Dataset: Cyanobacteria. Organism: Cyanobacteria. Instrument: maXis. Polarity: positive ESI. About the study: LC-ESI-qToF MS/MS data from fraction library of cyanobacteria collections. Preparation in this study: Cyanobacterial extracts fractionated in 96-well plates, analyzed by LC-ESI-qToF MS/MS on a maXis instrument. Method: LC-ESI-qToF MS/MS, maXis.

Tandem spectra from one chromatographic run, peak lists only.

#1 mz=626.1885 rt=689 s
- 91.058   434
- 135.011   418
- 158.965   738
- 263.258   598
- 292.316   443
- 293.245   402
- 372.284   524
- 400.129   426
- 493.464   459
- 530.451   426
- 569.492   443
- 570.517   516
- 622.477   410
- 622.978   402
- 623.374   1000
- 624.370   566
- 624.476   705
- 624.642   606

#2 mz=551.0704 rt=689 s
- 95.070   297
- 122.102   355
- 130.160   314
- 239.092   285
- 249.223   308
- 254.282   471
- 297.339   285
- 298.352   401
- 481.257   663
- 481.390   291
- 485.297   314
- 492.550   1000
- 493.553   733
- 494.564   471
- 534.566   331
- 547.600   331
- 548.462   326
- 549.400   424

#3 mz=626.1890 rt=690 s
- 152.120   394
- 239.089   377
- 242.910   525
- 288.253   410
- 294.938   361
- 340.369   385
- 352.799   369
- 408.356   369
- 423.962   443
- 480.333   369
- 520.590   517
- 562.385   377
- 562.484   369
- 582.555   434
- 600.313   369
- 623.373   1000
- 623.457   525
- 624.655   492

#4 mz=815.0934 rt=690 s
- 135.006   439
- 158.965   748
- 226.949   593
- 233.081   480
- 241.081   439
- 259.094   561
- 277.106   691
- 287.092   699
- 287.166   431
- 293.168   1000
- 323.111   447
- 430.912   659
- 526.306   488
- 634.862   529
- 759.481   699
- 811.527   610
- 812.606   659
- 813.448   463

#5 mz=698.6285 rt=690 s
- 136.051   191
- 158.960   439
- 219.044   195
- 226.950   901
- 260.926   183
- 286.152   183
- 311.292   431
- 359.152   195
- 362.924   527
- 390.301   191
- 430.913   1000
- 498.905   347
- 529.406   237
- 566.889   458
- 633.437   191
- 633.619   210
- 694.741   195
- 695.420   187

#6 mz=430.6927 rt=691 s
- 103.040   73
- 129.989   87
- 150.126   104
- 158.964   219
- 158.993   75
- 226.952   1000
- 228.955   73
- 250.872   75
- 303.129   76
- 331.187   67
- 362.915   78
- 365.194   78
- 384.330   73
- 415.255   76
- 428.149   76
- 428.201   73
- 428.381   82
- 429.174   69

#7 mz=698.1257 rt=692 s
- 226.951   1000
- 279.206   174
- 280.261   191
- 294.934   261
- 311.297   181
- 313.135   167
- 359.892   161
- 362.927   281
- 384.356   167
- 430.913   228
- 469.319   161
- 494.552   167
- 498.902   211
- 566.888   174
- 669.956   181
- 695.997   221
- 696.508   258
- 696.581   211

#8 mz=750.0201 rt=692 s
- 158.966   92
- 226.952   61
- 275.127   46
- 373.274   75
- 683.428   62
- 693.341   93
- 694.350   58
- 709.378   1000
- 710.381   379
- 711.378   378
- 712.374   132
- 713.378   54
- 735.533   50
- 746.417   67
- 746.545   58
- 746.610   48
- 746.844   165
- 747.848   167

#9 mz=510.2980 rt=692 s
- 130.824   71
- 150.029   69
- 250.252   72
- 254.287   152
- 269.300   65
- 282.315   120
- 283.318   70
- 327.205   67
- 340.223   61
- 441.303   70
- 469.323   128
- 489.808   70
- 492.550   110
- 499.346   77
- 507.329   375
- 507.807   216
- 508.328   182
- 508.581   1000

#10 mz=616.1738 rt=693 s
- 103.046   131
- 108.082   157
- 126.936   259
- 133.062   160
- 149.956   131
- 206.157   136
- 226.948   204
- 357.075   141
- 416.027   139
- 432.316   272
- 446.365   139
- 463.282   136
- 474.350   196
- 612.731   141
- 613.175   264
- 613.343   1000
- 614.341   160
- 614.506   311

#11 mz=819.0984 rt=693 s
- 226.956   197
- 243.941   127
- 252.871   114
- 265.113   129
- 306.106   114
- 323.114   147
- 374.290   145
- 401.951   143
- 644.405   131
- 705.423   129
- 756.534   218
- 794.866   118
- 795.281   114
- 815.511   1000
- 816.518   450
- 816.557   264
- 817.514   301
- 817.557   529

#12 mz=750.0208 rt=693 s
- 158.964   105
- 226.955   115
- 256.962   52
- 585.309   68
- 653.307   53
- 655.316   53
- 693.347   80
- 694.337   101
- 695.351   74
- 709.380   1000
- 710.383   458
- 711.379   682
- 712.380   214
- 713.382   96
- 746.582   97
- 746.846   130
- 747.523   53
- 747.856   192

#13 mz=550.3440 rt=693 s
- 130.160   510
- 139.074   538
- 226.953   453
- 282.251   481
- 305.140   434
- 397.305   500
- 405.760   519
- 461.262   529
- 481.263   1000
- 483.345   453
- 492.555   982
- 493.548   840
- 516.339   623
- 531.389   481
- 547.605   764
- 548.422   444
- 548.464   623
- 548.605   736

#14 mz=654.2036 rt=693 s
- 122.097   353
- 157.110   380
- 226.951   600
- 242.921   353
- 283.266   580
- 362.927   440
- 375.262   360
- 447.899   1000
- 478.362   400
- 556.888   380
- 584.317   380
- 587.492   440
- 630.065   353
- 650.498   620
- 651.231   367
- 651.419   473
- 651.509   380
- 652.537   420

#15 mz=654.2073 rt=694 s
- 122.095   664
- 149.133   486
- 158.964   743
- 190.105   496
- 200.954   469
- 226.955   911
- 227.965   451
- 265.964   486
- 270.974   416
- 298.279   451
- 379.919   557
- 405.250   469
- 430.919   549
- 447.899   973
- 650.884   425
- 651.243   416
- 651.444   681
- 652.428   1000

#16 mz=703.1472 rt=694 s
- 158.964   456
- 226.951   798
- 265.954   156
- 362.923   431
- 430.912   1000
- 461.253   170
- 469.925   138
- 479.266   234
- 498.908   424
- 591.382   499
- 592.392   143
- 593.396   152
- 699.477   134
- 700.001   186
- 700.503   197
- 701.408   293
- 701.477   191
- 701.493   213

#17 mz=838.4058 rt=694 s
- 158.964   127
- 226.951   1000
- 243.942   104
- 300.171   93
- 343.188   93
- 362.927   201
- 430.910   432
- 498.899   189
- 535.866   92
- 634.870   265
- 668.304   95
- 702.863   157
- 704.865   127
- 770.841   92
- 771.489   118
- 772.485   111
- 834.599   97
- 836.578   108

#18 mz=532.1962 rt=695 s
- 90.980   409
- 107.095   638
- 158.964   567
- 226.950   1000
- 257.105   402
- 278.253   456
- 301.127   402
- 352.352   622
- 353.366   574
- 356.221   496
- 361.117   512
- 398.363   551
- 430.910   409
- 488.464   409
- 516.474   441
- 529.322   795
- 529.387   551
- 530.310   614

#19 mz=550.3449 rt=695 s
- 66.907   301
- 155.065   264
- 158.964   399
- 282.314   435
- 298.341   347
- 311.310   259
- 429.027   259
- 430.909   264
- 481.259   751
- 482.279   285
- 492.548   1000
- 523.585   280
- 546.030   368
- 547.442   482
- 547.589   523
- 548.368   373
- 548.469   399
- 548.621   290

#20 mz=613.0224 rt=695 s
- 221.084   371
- 226.950   302
- 284.267   224
- 310.282   212
- 318.873   282
- 355.069   249
- 357.065   261
- 361.019   220
- 406.959   228
- 534.319   208
- 571.369   241
- 609.353   261
- 609.454   339
- 610.471   1000
- 610.648   404
- 611.187   253
- 611.333   269
- 611.484   351

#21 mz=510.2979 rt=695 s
- 238.253   124
- 250.253   380
- 251.258   179
- 254.285   124
- 268.265   100
- 282.314   165
- 441.299   162
- 442.315   108
- 469.322   129
- 492.474   547
- 492.547   273
- 493.475   197
- 493.559   88
- 494.477   94
- 507.325   379
- 507.527   116
- 508.329   262
- 508.580   1000

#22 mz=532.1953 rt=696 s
- 158.966   260
- 218.915   278
- 226.951   971
- 243.948   411
- 261.241   306
- 262.245   324
- 265.965   254
- 282.317   266
- 290.804   254
- 318.791   260
- 379.010   266
- 467.423   272
- 498.539   278
- 529.314   364
- 529.391   1000
- 529.543   272
- 530.321   492
- 530.584   266

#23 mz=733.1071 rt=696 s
- 161.098   322
- 206.090   256
- 207.098   525
- 226.950   1000
- 233.081   472
- 235.098   289
- 251.090   376
- 261.077   538
- 279.088   392
- 297.100   263
- 430.912   306
- 449.216   342
- 561.342   595
- 562.336   312
- 621.354   452
- 673.460   900
- 730.517   731
- 731.521   495

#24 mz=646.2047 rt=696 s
- 166.046   125
- 180.099   112
- 245.102   120
- 346.262   134
- 360.281   161
- 376.280   1000
- 377.281   210
- 390.297   207
- 411.360   121
- 418.323   118
- 419.334   196
- 430.924   141
- 436.344   116
- 448.335   203
- 628.522   188
- 629.534   129
- 642.536   156
- 643.422   159

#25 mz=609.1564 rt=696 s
- 122.094   422
- 129.989   422
- 132.993   508
- 197.974   414
- 221.085   555
- 226.958   734
- 282.316   531
- 283.266   633
- 355.064   508
- 394.908   500
- 437.173   485
- 472.917   601
- 489.061   500
- 518.560   555
- 592.520   594
- 605.427   485
- 606.660   524
- 607.387   1000

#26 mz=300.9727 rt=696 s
- 165.024   861
- 231.248   1000
- 232.974   837
- 252.865   954
- 274.177   954
- 283.174   861
- 299.133   931
- 299.312   837

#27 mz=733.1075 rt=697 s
- 158.966   448
- 207.105   298
- 215.072   317
- 226.951   392
- 233.079   266
- 235.099   291
- 251.094   351
- 261.078   408
- 279.087   737
- 297.097   652
- 506.280   282
- 561.338   467
- 562.339   342
- 622.368   276
- 673.463   1000
- 674.470   332
- 730.518   909
- 731.531   445

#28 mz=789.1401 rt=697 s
- 158.964   460
- 226.952   349
- 233.081   425
- 251.091   332
- 261.082   327
- 265.971   274
- 279.087   1000
- 280.088   252
- 283.272   257
- 290.160   305
- 297.096   425
- 448.899   261
- 494.565   252
- 585.481   283
- 730.520   314
- 785.552   349
- 786.037   301
- 786.602   283

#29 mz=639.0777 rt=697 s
- 137.140   295
- 158.976   290
- 184.892   312
- 247.170   301
- 262.256   262
- 265.972   279
- 283.004   268
- 283.265   541
- 432.905   459
- 436.958   284
- 569.314   404
- 570.321   399
- 576.525   268
- 606.398   273
- 635.446   661
- 636.458   1000
- 637.413   383
- 637.471   596

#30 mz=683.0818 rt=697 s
- 163.081   495
- 221.106   495
- 226.949   505
- 266.096   505
- 288.173   608
- 297.186   505
- 331.191   515
- 461.053   546
- 463.895   598
- 494.573   546
- 567.036   526
- 613.334   918
- 616.531   1000
- 679.559   660
- 680.684   536
- 680.731   959
- 681.412   732
- 681.452   753

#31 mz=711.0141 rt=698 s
- 158.963   197
- 233.090   91
- 242.933   114
- 345.319   91
- 376.283   261
- 377.289   94
- 430.228   91
- 436.343   98
- 495.260   146
- 573.385   94
- 640.417   137
- 646.536   1000
- 647.551   354
- 668.523   126
- 707.448   101
- 707.497   121
- 708.484   91
- 709.503   288

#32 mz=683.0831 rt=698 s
- 147.070   374
- 192.109   374
- 216.921   343
- 226.950   1000
- 311.223   374
- 315.239   404
- 352.278   397
- 418.154   450
- 477.149   343
- 520.595   359
- 545.470   366
- 575.419   412
- 597.331   359
- 613.343   489
- 614.507   397
- 616.526   450
- 622.237   397
- 681.417   878

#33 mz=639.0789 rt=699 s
- 129.991   261
- 158.966   261
- 162.991   250
- 192.178   261
- 218.093   256
- 226.952   1000
- 232.979   272
- 233.066   250
- 244.133   267
- 259.120   267
- 261.278   267
- 300.969   350
- 312.298   261
- 362.925   272
- 504.045   261
- 635.389   256
- 635.444   517
- 636.465   300

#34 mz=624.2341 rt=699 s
- 226.959   119
- 252.272   125
- 264.269   1000
- 265.274   233
- 282.282   123
- 390.333   71
- 408.346   68
- 485.394   108
- 542.530   73
- 570.529   85
- 572.539   564
- 573.545   265
- 588.535   155
- 589.538   76
- 606.546   159
- 606.707   69
- 621.439   60
- 622.380   60

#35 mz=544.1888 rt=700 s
- 103.038   614
- 122.095   1000
- 139.145   579
- 243.179   627
- 263.131   590
- 298.307   579
- 306.938   663
- 326.350   627
- 340.298   602
- 430.940   675
- 437.239   819
- 441.302   711
- 470.479   711
- 474.350   614
- 481.210   711
- 513.284   759
- 524.495   783
- 542.547   614

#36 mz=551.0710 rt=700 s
- 180.100   308
- 196.107   313
- 226.949   275
- 226.970   286
- 229.106   319
- 265.962   302
- 268.305   467
- 282.331   335
- 342.711   269
- 468.874   286
- 481.266   418
- 482.267   461
- 485.397   1000
- 491.560   324
- 492.551   412
- 547.602   313
- 548.586   379
- 549.252   297

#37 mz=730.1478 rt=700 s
- 183.098   219
- 226.953   183
- 233.080   233
- 235.099   333
- 253.072   171
- 279.088   500
- 280.088   242
- 449.218   233
- 561.343   290
- 618.395   294
- 621.367   179
- 673.466   246
- 685.439   269
- 686.453   185
- 727.468   1000
- 727.593   367
- 728.464   729
- 728.594   202

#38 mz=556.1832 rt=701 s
- 158.965   433
- 169.092   391
- 219.925   400
- 226.948   666
- 287.134   408
- 315.105   400
- 355.292   433
- 362.952   408
- 371.217   475
- 481.590   508
- 485.400   566
- 487.232   400
- 487.416   400
- 508.547   600
- 552.458   400
- 553.380   1000
- 553.883   666
- 554.380   966

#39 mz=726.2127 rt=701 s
- 158.967   640
- 207.063   292
- 253.069   496
- 265.966   356
- 309.137   275
- 419.282   483
- 439.274   280
- 452.924   271
- 453.246   271
- 499.251   627
- 611.382   343
- 612.378   335
- 618.392   394
- 685.430   483
- 686.442   682
- 723.494   1000
- 723.604   365
- 724.503   585

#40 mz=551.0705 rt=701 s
- 165.051   230
- 173.159   212
- 199.132   226
- 210.120   217
- 226.955   221
- 256.265   263
- 259.118   263
- 281.928   277
- 298.349   281
- 341.342   230
- 392.249   226
- 464.514   230
- 481.266   995
- 482.269   590
- 485.398   442
- 492.552   1000
- 493.548   659
- 534.546   249

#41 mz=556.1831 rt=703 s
- 159.974   433
- 216.921   708
- 268.304   442
- 279.243   567
- 486.242   467
- 487.395   683
- 493.556   625
- 508.545   850
- 519.314   500
- 535.552   642
- 536.553   475
- 552.604   483
- 552.644   975
- 553.386   1000
- 553.441   633
- 554.382   784
- 554.580   692
- 554.683   467

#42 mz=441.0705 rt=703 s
- 139.149   284
- 150.136   277
- 158.963   298
- 239.129   432
- 270.280   284
- 275.118   269
- 295.079   248
- 302.971   390
- 323.263   298
- 337.139   248
- 375.327   284
- 395.292   269
- 403.250   277
- 433.226   269
- 438.239   532
- 438.374   284
- 438.465   610
- 438.503   1000

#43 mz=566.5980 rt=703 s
- 90.976   152
- 158.965   324
- 226.952   587
- 227.963   107
- 282.319   140
- 294.940   123
- 362.926   1000
- 386.940   113
- 430.912   390
- 467.214   115
- 501.915   107
- 510.565   335
- 520.583   193
- 548.480   119
- 563.348   109
- 564.362   123
- 564.498   614
- 564.605   142

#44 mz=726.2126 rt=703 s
- 181.049   187
- 226.947   168
- 235.057   191
- 253.072   171
- 327.143   161
- 419.280   265
- 439.267   290
- 499.243   1000
- 500.248   281
- 501.243   159
- 611.366   159
- 612.368   304
- 616.393   152
- 685.434   359
- 722.524   207
- 723.494   571
- 723.587   152
- 724.496   371

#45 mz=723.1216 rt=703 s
- 207.067   190
- 253.070   295
- 330.253   186
- 417.282   226
- 419.279   489
- 437.270   193
- 447.905   343
- 499.246   1000
- 500.250   456
- 501.236   321
- 611.368   511
- 612.366   255
- 634.919   212
- 685.429   489
- 686.435   281
- 719.807   295
- 720.484   605
- 720.822   193

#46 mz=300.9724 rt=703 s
- 165.011   458
- 177.111   639
- 184.892   597
- 188.987   556
- 202.059   750
- 222.853   500
- 235.090   681
- 240.152   514
- 257.157   556
- 259.129   639
- 283.170   639
- 299.110   417
- 299.141   528
- 299.215   1000

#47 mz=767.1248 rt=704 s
- 158.964   138
- 226.952   416
- 362.931   83
- 401.262   164
- 430.914   98
- 463.303   474
- 464.304   119
- 498.900   226
- 543.268   792
- 544.275   140
- 566.881   87
- 640.490   62
- 655.394   1000
- 656.399   241
- 657.397   86
- 703.520   67
- 704.518   59
- 763.592   66

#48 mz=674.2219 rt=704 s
- 136.044   266
- 209.110   266
- 226.951   220
- 292.223   358
- 304.239   319
- 362.925   269
- 376.283   613
- 390.298   248
- 401.940   348
- 405.325   220
- 474.386   560
- 489.422   277
- 563.445   468
- 572.464   1000
- 658.580   234
- 670.413   255
- 672.415   252
- 672.529   337

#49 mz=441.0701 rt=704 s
- 130.160   180
- 156.076   200
- 199.089   200
- 217.105   176
- 226.950   205
- 275.115   390
- 276.116   195
- 372.162   215
- 380.318   220
- 403.282   185
- 422.142   205
- 422.437   190
- 437.532   195
- 438.182   180
- 438.242   551
- 438.502   1000
- 439.244   376
- 439.504   415

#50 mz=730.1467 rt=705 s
- 164.107   144
- 205.086   233
- 235.100   146
- 239.088   157
- 253.071   146
- 276.128   204
- 279.086   304
- 294.135   222
- 391.283   222
- 477.322   198
- 673.466   172
- 685.419   189
- 686.434   200
- 726.585   461
- 727.460   1000
- 727.599   152
- 728.466   611
- 728.588   207

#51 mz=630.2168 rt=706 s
- 108.083   527
- 122.099   280
- 152.042   269
- 159.194   291
- 226.955   709
- 243.126   297
- 362.927   643
- 430.918   572
- 460.359   313
- 498.895   445
- 511.358   302
- 598.903   269
- 613.534   544
- 626.497   330
- 627.376   847
- 628.389   918
- 628.535   1000
- 628.617   319

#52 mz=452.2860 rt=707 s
- 135.115   538
- 155.142   490
- 187.063   356
- 189.987   394
- 217.108   375
- 228.266   356
- 256.295   385
- 300.050   452
- 365.107   442
- 382.292   346
- 383.710   538
- 409.352   462
- 414.267   644
- 434.233   490
- 449.190   1000
- 449.269   519
- 450.351   365
- 450.547   346

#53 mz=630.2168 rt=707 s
- 122.097   332
- 123.944   217
- 158.962   395
- 226.953   1000
- 226.977   352
- 264.271   364
- 334.175   209
- 362.922   589
- 431.901   198
- 441.303   213
- 461.333   202
- 498.898   324
- 515.416   229
- 564.546   202
- 598.912   198
- 627.380   451
- 628.476   209
- 628.529   518

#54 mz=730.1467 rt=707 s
- 181.051   134
- 226.950   201
- 271.079   122
- 279.088   142
- 289.140   130
- 327.141   202
- 391.280   134
- 417.298   139
- 440.258   135
- 686.440   168
- 693.548   118
- 726.526   120
- 726.585   108
- 727.462   1000
- 727.588   304
- 728.008   398
- 728.462   422
- 728.587   127

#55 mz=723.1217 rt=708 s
- 158.967   41
- 253.090   48
- 419.276   252
- 420.280   122
- 430.911   37
- 439.266   43
- 481.230   37
- 499.243   1000
- 500.248   168
- 501.246   49
- 611.369   435
- 612.371   130
- 657.378   38
- 685.431   84
- 686.438   37
- 719.439   41
- 719.823   44
- 720.561   39

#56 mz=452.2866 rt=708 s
- 133.053   919
- 162.009   613
- 214.253   597
- 226.953   790
- 228.280   806
- 261.132   774
- 281.115   662
- 364.992   677
- 381.313   790
- 407.179   710
- 413.267   1000
- 414.266   613
- 426.339   629
- 447.167   613
- 449.362   677
- 450.208   726
- 450.308   952
- 450.354   613

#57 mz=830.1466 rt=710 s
- 226.950   343
- 270.147   221
- 286.146   224
- 334.169   271
- 337.120   259
- 352.173   305
- 362.930   212
- 430.919   274
- 581.421   265
- 656.406   305
- 658.428   405
- 710.510   249
- 768.529   268
- 769.533   240
- 770.550   215
- 771.571   283
- 775.531   268
- 828.556   1000

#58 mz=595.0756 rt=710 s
- 190.162   243
- 226.951   238
- 265.278   234
- 266.287   257
- 282.313   362
- 362.925   390
- 464.528   266
- 476.343   229
- 496.263   229
- 524.865   238
- 525.284   431
- 526.280   229
- 547.282   293
- 577.571   238
- 591.453   385
- 592.886   229
- 593.336   234
- 593.509   1000

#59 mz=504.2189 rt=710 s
- 129.987   325
- 134.092   277
- 147.079   259
- 242.930   331
- 282.953   259
- 284.289   283
- 411.274   271
- 421.218   271
- 437.232   825
- 438.244   277
- 439.243   530
- 442.297   518
- 459.231   265
- 493.407   277
- 500.297   337
- 501.328   307
- 501.513   392
- 502.493   1000

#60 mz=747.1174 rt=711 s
- 205.086   302
- 206.092   235
- 223.098   240
- 251.091   994
- 252.094   231
- 269.099   191
- 463.231   149
- 575.356   270
- 576.362   155
- 635.382   193
- 687.480   168
- 688.488   284
- 709.378   1000
- 710.383   328
- 711.393   244
- 743.517   250
- 744.538   323
- 745.539   302
